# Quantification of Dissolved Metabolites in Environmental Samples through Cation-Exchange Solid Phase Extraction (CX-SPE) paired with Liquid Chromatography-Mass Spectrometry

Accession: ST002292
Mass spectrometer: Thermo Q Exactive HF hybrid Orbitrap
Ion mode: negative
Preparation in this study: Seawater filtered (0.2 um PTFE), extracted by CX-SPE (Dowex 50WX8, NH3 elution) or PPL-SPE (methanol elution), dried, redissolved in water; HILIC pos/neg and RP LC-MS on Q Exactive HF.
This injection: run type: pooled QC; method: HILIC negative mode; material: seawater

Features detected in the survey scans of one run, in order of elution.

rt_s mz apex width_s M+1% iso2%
254 137.071 4.6e4 14 - -
254 227.517 4.5e4 25 - -
254 242.013 1.1e5 15 - -
254 92.033 7.1e4 22 - -
254 95.060 5.9e4 23 - -
254 187.073 4.9e4 21 - -
254 386.183 4.8e4 18 - -
254 112.040 4.6e4 56 - -
254 157.086 4.1e4 45 - -
255 107.037 9.8e4 21 - -
255 227.105 6.9e4 24 - -
255 123.019 5.8e4 21 - -
255 256.029 5.5e4 17 - -
255 172.051 3.6e4 22 - -
256 167.053 1.2e5 15 - -
256 212.131 6.2e4 14 - -
256 61.004 5.5e4 11 - -
256 211.074 5.0e4 20 - -
257 61.017 1.9e5 6 - -
257 200.002 1.0e5 15 - -
257 122.071 6.5e4 33 - -
257 199.062 5.9e4 29 - -
257 117.020 5.8e4 13 - -
257 178.073 5.7e4 18 - -
257 197.083 5.1e4 37 - -
257 147.056 5.0e4 23 - -
257 178.062 4.9e4 28 - -
257 182.047 4.1e4 26 - -
257 231.100 3.6e4 17 - -
258 61.010 4.4e4 23 - -
258 94.963 4.0e4 9 - -
259 286.913 1.1e5 92 - -
259 61.027 5.6e4 7 - -
259 161.035 5.3e4 26 - -
259 158.035 4.9e4 24 - -
259 215.105 3.9e4 23 - -
260 111.055 2.4e5 20 - -
260 138.067 2.1e5 15 - -
260 149.046 1.9e5 16 - -
260 76.987 1.2e5 7 - -
